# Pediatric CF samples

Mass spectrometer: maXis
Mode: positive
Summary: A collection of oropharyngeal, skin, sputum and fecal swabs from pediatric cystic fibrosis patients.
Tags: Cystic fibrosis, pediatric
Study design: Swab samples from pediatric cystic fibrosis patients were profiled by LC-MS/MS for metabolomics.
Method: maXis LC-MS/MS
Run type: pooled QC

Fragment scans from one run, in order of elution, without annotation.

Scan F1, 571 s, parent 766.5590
Main peaks (over 25%): 184.073, 577.517, 578.529
Other peaks (up to 25%): 117.073, 146.982, 153.134, 175.033, 195.004, 354.815, 365.136, 429.295, 563.662, 579.519, 587.503, 711.520, 764.529, 764.581, 764.859

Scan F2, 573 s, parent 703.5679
Main peaks (over 25%): 184.072, 365.134
Other peaks (up to 25%): 155.183, 157.125, 158.966, 185.073, 219.215, 226.944, 233.234, 250.894, 279.263, 282.828, 311.300, 312.293, 331.309, 340.284, 412.364, 449.196

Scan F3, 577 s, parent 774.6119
Main peaks (over 25%): 184.072, 195.001
Other peaks (up to 25%): 159.102, 177.166, 195.994, 232.893, 337.096, 339.286, 479.491, 540.772, 587.497, 599.521, 603.536, 631.578, 703.613, 712.491, 771.579, 772.520

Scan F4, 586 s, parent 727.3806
Main peaks (over 25%): 337.102
Other peaks (up to 25%): 216.922, 337.221, 337.267, 338.107, 339.282, 725.551

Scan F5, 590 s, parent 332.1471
Main peaks (over 25%): 105.032, 149.059
Other peaks (up to 25%): 91.054, 106.042, 150.063, 151.066

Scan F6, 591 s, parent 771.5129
Main peaks (over 25%): 184.074, 195.002, 577.516, 771.504
Other peaks (up to 25%): 159.966, 265.262, 315.001, 337.103, 365.133, 412.459, 483.347, 535.303, 578.526, 599.511, 600.502, 603.537, 711.498, 768.634

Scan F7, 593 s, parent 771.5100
Main peaks (over 25%): 184.073, 195.002
Other peaks (up to 25%): 93.074, 147.984, 149.127, 175.130, 185.075, 206.209, 216.920, 240.230, 365.134, 414.735, 577.507, 578.513, 587.499, 599.498, 768.542, 771.508

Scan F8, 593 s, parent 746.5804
Main peaks (over 25%): 184.073
Other peaks (up to 25%): 81.068, 124.999, 164.925, 185.077, 203.187, 310.839, 311.293, 311.354, 337.106, 337.227, 397.383, 575.489, 577.522, 601.500, 605.530, 606.568, 709.374

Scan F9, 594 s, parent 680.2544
Main peaks (over 25%): 337.102, 365.135
Other peaks (up to 25%): 338.106, 366.138

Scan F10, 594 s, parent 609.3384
Main peaks (over 25%): 609.339
Other peaks (up to 25%): 147.115, 224.875, 233.021, 263.105, 263.256, 272.968, 280.274, 293.170, 307.262, 327.210, 337.102, 355.137, 365.189, 412.762, 426.754, 437.293, 607.521

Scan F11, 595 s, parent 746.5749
Main peaks (over 25%): 184.072
Other peaks (up to 25%): 185.078, 311.292, 312.291, 325.210, 577.508, 603.533, 605.552, 709.392, 744.586

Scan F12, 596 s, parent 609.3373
Main peaks (over 25%): 607.532, 609.340
Other peaks (up to 25%): 145.100, 177.133, 216.921, 283.285, 295.207, 300.893, 333.895, 337.107, 338.125, 353.805, 365.137, 375.157, 380.739, 426.740, 454.957, 590.398

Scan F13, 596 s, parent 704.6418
Main peaks (over 25%): 365.136
Other peaks (up to 25%): 163.075, 184.073, 216.917, 239.144, 311.293, 339.286, 366.136

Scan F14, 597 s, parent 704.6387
Main peaks (over 25%): 311.291, 365.135
Other peaks (up to 25%): 184.071, 226.944, 339.292, 364.250, 366.138, 397.388

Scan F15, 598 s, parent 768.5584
Main peaks (over 25%): 146.981, 195.004, 239.235, 577.514, 578.525
Other peaks (up to 25%): 104.104, 158.959, 173.111, 184.078, 265.255, 291.864, 313.905, 337.135, 362.941, 405.268, 476.308, 587.508, 766.581

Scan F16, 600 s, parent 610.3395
Main peaks (over 25%): 90.976, 158.963, 184.880, 200.951, 226.956, 237.145, 275.998, 310.312, 337.079, 337.108, 338.113, 355.060, 365.142, 475.168, 607.316, 607.513, 608.523, 610.337

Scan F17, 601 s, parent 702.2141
Main peaks (over 25%): 223.062, 299.060, 355.069, 359.026, 429.087
Other peaks (up to 25%): 225.041, 281.054, 285.012, 297.081, 300.062, 303.019, 311.294, 341.015, 356.069, 357.069, 360.031, 371.100, 430.088

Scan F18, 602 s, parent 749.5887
Main peaks (over 25%): 184.072, 311.295
Other peaks (up to 25%): 97.106, 135.081, 185.079, 216.921, 276.097, 312.293, 351.213, 355.283, 361.292, 605.555, 709.392, 711.363, 745.600, 747.521, 747.570, 749.592

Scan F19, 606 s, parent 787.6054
Main peaks (over 25%): 184.073
Other peaks (up to 25%): 155.182, 185.075, 216.933, 226.952, 312.321, 365.131, 366.145, 503.400, 603.534, 784.570

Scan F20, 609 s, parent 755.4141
Main peaks (over 25%): 337.103
Other peaks (up to 25%): 70.930, 125.005, 146.982, 184.071, 189.076, 226.948, 242.846, 307.219, 338.104, 353.221, 361.211, 365.154, 365.204, 445.236, 447.308, 697.484, 753.618

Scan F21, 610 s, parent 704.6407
Main peaks (over 25%): 365.134
Other peaks (up to 25%): 184.073, 311.290, 312.294, 339.283, 355.071, 357.061, 359.029, 366.138, 554.371, 701.566

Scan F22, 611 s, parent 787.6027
Main peaks (over 25%): 184.073
Other peaks (up to 25%): 185.077, 203.196, 226.949, 365.137, 720.639, 725.171

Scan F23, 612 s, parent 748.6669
Main peaks (over 25%): 184.074, 311.294
Other peaks (up to 25%): 91.080, 95.085, 185.078, 226.960, 252.877, 292.296, 294.945, 312.299, 340.297, 377.374, 429.268, 577.516, 578.519, 679.598, 745.582, 745.615

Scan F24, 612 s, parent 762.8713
Main peaks (over 25%): 184.072, 760.578
Other peaks (up to 25%): 115.074, 215.155, 233.178, 234.181, 288.945, 302.203, 337.106, 343.904, 420.898, 423.364, 445.234, 564.391, 577.542, 577.652, 578.518, 737.501

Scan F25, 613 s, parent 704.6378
Main peaks (over 25%): 365.137
Other peaks (up to 25%): 184.073, 205.046, 311.293, 312.296, 339.287, 366.138, 447.713

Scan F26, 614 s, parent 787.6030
Main peaks (over 25%): 184.072
Other peaks (up to 25%): 185.081, 206.200, 226.952, 301.249, 320.869, 337.101, 365.127, 549.321, 603.518, 784.534, 785.627

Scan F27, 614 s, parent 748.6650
Main peaks (over 25%): 184.072, 311.292
Other peaks (up to 25%): 86.084, 175.124, 177.118, 216.924, 226.952, 312.295, 351.212, 465.363, 493.345, 577.509, 605.554, 678.605, 679.604, 745.573, 745.607, 746.576

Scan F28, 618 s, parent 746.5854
Main peaks (over 25%): 184.072
Other peaks (up to 25%): 119.085, 168.171, 184.110, 249.179, 265.184, 279.252, 311.297, 312.294, 332.842, 336.835, 337.107, 603.524, 605.548, 678.589, 679.600, 680.606, 746.577

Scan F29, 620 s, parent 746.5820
Main peaks (over 25%): 184.073, 311.298
Other peaks (up to 25%): 181.099, 195.111, 226.952, 279.265, 315.968, 318.988, 339.012, 375.256, 405.190, 427.276, 603.529, 605.479, 678.613, 679.606, 744.635, 746.572

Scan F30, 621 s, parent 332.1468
Main peaks (over 25%): 105.033, 149.058
Other peaks (up to 25%): 106.038, 122.044, 148.080, 150.061

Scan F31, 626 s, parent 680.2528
Main peaks (over 25%): 337.104, 365.134
Other peaks (up to 25%): 338.109, 366.139

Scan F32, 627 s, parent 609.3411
Main peaks (over 25%): 337.100, 607.526, 609.337
Other peaks (up to 25%): 167.008, 184.887, 210.117, 226.949, 235.086, 267.159, 281.221, 282.276, 284.294, 295.152, 295.900, 327.332, 338.102, 426.745, 606.505

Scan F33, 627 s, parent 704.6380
Main peaks (over 25%): 365.134
Other peaks (up to 25%): 133.085, 226.954, 277.208, 311.291, 312.300, 362.924, 366.138

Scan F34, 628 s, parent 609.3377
Main peaks (over 25%): 607.519, 609.336
Other peaks (up to 25%): 175.139, 179.072, 180.057, 216.925, 249.872, 255.055, 261.183, 282.286, 295.146, 298.932, 310.305, 337.100, 365.135, 465.532, 591.395, 606.365

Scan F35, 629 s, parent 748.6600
Main peaks (over 25%): 184.073, 311.292, 678.605, 679.595
Other peaks (up to 25%): 137.153, 226.952, 312.290, 337.109, 349.196, 364.206, 426.334, 463.365, 466.378, 605.540, 680.616, 745.544, 746.520, 746.579

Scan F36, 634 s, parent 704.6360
Main peaks (over 25%): 365.135
Other peaks (up to 25%): 137.104, 226.957, 252.875, 295.226, 297.078, 311.292, 312.300, 337.103, 366.139, 554.366

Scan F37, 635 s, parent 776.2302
Main peaks (over 25%): 223.064, 299.060, 355.069, 356.069, 359.026, 371.102
Other peaks (up to 25%): 167.053, 281.051, 285.007, 297.078, 300.061, 341.017, 357.068, 361.026, 372.105, 373.079, 429.089, 430.084

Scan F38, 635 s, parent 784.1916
Main peaks (over 25%): 184.073, 781.187, 782.186, 784.186
Other peaks (up to 25%): 157.120, 291.215, 331.230, 337.104, 357.068, 364.252, 372.106, 373.097, 389.248, 447.285, 505.332, 680.467, 780.592, 782.558

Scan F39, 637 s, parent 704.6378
Main peaks (over 25%): 311.293, 365.136
Other peaks (up to 25%): 111.116, 158.961, 184.076, 223.075, 302.058, 312.296, 337.102, 355.069, 365.193, 366.136, 702.453

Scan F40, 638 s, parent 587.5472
Main peaks (over 25%): 587.549
Other peaks (up to 25%): 103.012, 162.996, 175.014, 186.887, 216.919, 219.791, 226.951, 237.193, 246.112, 264.119, 293.133, 307.181, 338.113, 420.452, 422.224, 554.442, 585.450

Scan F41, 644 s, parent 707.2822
Main peaks (over 25%): 311.292, 365.138
Other peaks (up to 25%): 312.296, 337.110, 357.070, 366.140, 367.144

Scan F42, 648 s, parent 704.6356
Main peaks (over 25%): 365.135
Other peaks (up to 25%): 226.951, 227.040, 311.292, 312.295, 355.070, 366.139, 389.252, 612.444

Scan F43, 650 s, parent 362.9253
Main peaks (over 25%): 105.033, 106.037, 163.075
Other peaks (up to 25%): 90.975, 91.051, 105.082, 106.085, 158.963, 164.074, 164.093, 231.072, 320.149, 322.177, 324.136, 346.192

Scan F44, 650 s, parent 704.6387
Main peaks (over 25%): 311.295, 365.132
Other peaks (up to 25%): 285.012, 286.859, 355.065, 366.137, 438.285

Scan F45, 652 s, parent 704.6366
Main peaks (over 25%): 311.292, 365.134
Other peaks (up to 25%): 117.090, 162.995, 226.952, 312.296, 355.064, 366.131, 702.553

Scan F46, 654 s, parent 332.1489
Main peaks (over 25%): 105.034, 149.059
Other peaks (up to 25%): 106.037, 107.083, 150.064, 168.090, 187.218, 240.270, 276.130

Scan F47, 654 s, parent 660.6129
Main peaks (over 25%): 311.295
Other peaks (up to 25%): 123.122, 139.108, 147.119, 158.962, 161.018, 164.921, 190.010, 225.150, 226.948, 281.970, 291.282, 312.293, 365.138, 489.354, 505.330, 518.327, 619.430

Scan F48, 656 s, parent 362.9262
Main peaks (over 25%): 105.033
Other peaks (up to 25%): 90.978, 106.036, 146.082, 163.075, 164.077, 307.057, 327.175, 361.173

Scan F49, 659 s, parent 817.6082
Main peaks (over 25%): 117.091, 175.132, 233.171, 505.339, 563.375, 795.546, 815.672, 815.703
Other peaks (up to 25%): 157.121, 186.123, 231.167, 291.214, 349.259, 389.253, 407.307, 506.352, 621.418, 737.508

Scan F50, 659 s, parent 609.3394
Main peaks (over 25%): 609.342
Other peaks (up to 25%): 90.977, 158.963, 163.996, 164.922, 221.970, 241.007, 252.872, 284.297, 292.196, 310.313, 337.097, 364.971, 365.145, 367.348, 554.579, 567.619, 607.529

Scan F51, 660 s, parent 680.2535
Main peaks (over 25%): 337.103, 365.134
Other peaks (up to 25%): 338.108, 366.137

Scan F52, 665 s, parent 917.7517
Main peaks (over 25%): 115.076, 203.049, 225.158, 226.952, 291.213, 313.277, 915.715, 917.747
Other peaks (up to 25%): 203.174, 224.139, 355.294, 410.756, 506.342, 543.477, 553.852, 635.508, 687.473, 783.572

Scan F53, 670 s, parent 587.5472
Main peaks (over 25%): 587.543
Other peaks (up to 25%): 158.960, 175.028, 184.890, 193.979, 215.002, 216.923, 217.029, 245.016, 275.195, 297.247, 335.973, 337.107, 338.107, 422.135, 448.289, 450.067, 584.399

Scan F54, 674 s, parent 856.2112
Main peaks (over 25%): 175.130, 356.069, 357.063, 371.101, 373.092, 447.114, 856.203
Other peaks (up to 25%): 355.064, 358.067, 372.096, 374.098, 411.358, 429.085, 446.117, 448.116, 509.439, 852.248, 853.588

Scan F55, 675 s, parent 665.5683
Main peaks (over 25%): 226.951, 665.564
Other peaks (up to 25%): 87.973, 123.120, 175.132, 181.049, 222.879, 228.024, 295.891, 313.299, 337.108, 400.281, 438.286, 438.770, 439.296, 467.795, 496.325, 583.388

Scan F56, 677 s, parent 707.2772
Main peaks (over 25%): 311.293, 365.134
Other peaks (up to 25%): 226.950, 312.295, 366.140, 367.144, 704.632

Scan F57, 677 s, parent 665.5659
Main peaks (over 25%): 226.950, 665.564
Other peaks (up to 25%): 99.085, 147.006, 158.964, 219.181, 239.992, 292.974, 294.933, 309.228, 351.221, 362.931, 487.321, 493.675, 554.367, 563.363, 662.580, 663.556

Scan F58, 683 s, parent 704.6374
Main peaks (over 25%): 311.293, 365.134
Other peaks (up to 25%): 158.965, 226.951, 312.296, 337.099, 366.136

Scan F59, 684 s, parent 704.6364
Main peaks (over 25%): 311.294, 365.135
Other peaks (up to 25%): 158.964, 191.186, 193.118, 197.132, 218.185, 226.955, 233.029, 252.871, 312.297, 366.136, 621.415

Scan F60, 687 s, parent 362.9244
Main peaks (over 25%): 105.034, 163.073, 164.080
Other peaks (up to 25%): 90.976, 106.036, 108.078, 146.075, 274.173, 305.168, 308.140, 360.186, 360.214
